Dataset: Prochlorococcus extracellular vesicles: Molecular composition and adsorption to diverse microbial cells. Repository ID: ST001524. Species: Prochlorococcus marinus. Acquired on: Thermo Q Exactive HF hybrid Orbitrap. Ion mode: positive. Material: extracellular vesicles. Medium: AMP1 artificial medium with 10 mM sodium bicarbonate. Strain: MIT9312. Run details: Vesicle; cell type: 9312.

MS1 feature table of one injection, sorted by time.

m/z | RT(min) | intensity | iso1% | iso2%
724.012 | 10.52 | 4.0e4 | - | -
381.855 | 10.52 | 3.9e4 | - | -
341.008 | 10.52 | 3.8e4 | - | -
287.932 | 10.54 | 3.6e5 | 27 | -
293.923 | 10.54 | 9.3e4 | - | -
383.852 | 10.54 | 8.8e4 | - | -
385.849 | 10.54 | 7.2e4 | - | -
174.995 | 10.54 | 5.5e4 | - | -
387.846 | 10.54 | 4.9e4 | - | -
250.907 | 10.54 | 4.3e4 | - | -
313.176 | 10.54 | 3.8e4 | - | -
198.965 | 10.55 | 3.9e5 | 10 | 80
186.028 | 10.55 | 3.0e5 | - | -
294.885 | 10.55 | 2.9e5 | 22 | 63
293.931 | 10.55 | 2.2e5 | - | -
277.953 | 10.55 | 1.8e5 | 25 | 46
292.888 | 10.55 | 1.6e5 | 25 | -
275.956 | 10.55 | 1.4e5 | - | -
295.928 | 10.55 | 1.1e5 | - | -
202.959 | 10.55 | 8.2e4 | - | -
296.930 | 10.55 | 8.0e4 | - | -
301.906 | 10.55 | 7.2e4 | - | -
311.817 | 10.55 | 6.8e4 | - | -
298.927 | 10.55 | 6.7e4 | - | -
163.030 | 10.55 | 6.1e4 | - | -
313.814 | 10.55 | 6.0e4 | - | -
298.879 | 10.55 | 5.4e4 | - | -
305.907 | 10.55 | 4.9e4 | - | -
260.965 | 10.55 | 4.6e4 | - | -
252.904 | 10.55 | 3.9e4 | - | -
141.006 | 10.57 | 4.9e5 | 12 | 45
115.557 | 10.57 | 1.2e5 | - | -
214.943 | 10.57 | 1.0e5 | - | -
202.040 | 10.57 | 1.0e5 | - | -
310.863 | 10.57 | 8.6e4 | - | -
216.940 | 10.57 | 7.8e4 | - | -
311.068 | 10.57 | 6.7e4 | - | -
312.860 | 10.57 | 5.2e4 | - | -
161.014 | 10.57 | 4.7e4 | - | -
218.037 | 10.57 | 4.6e4 | - | -
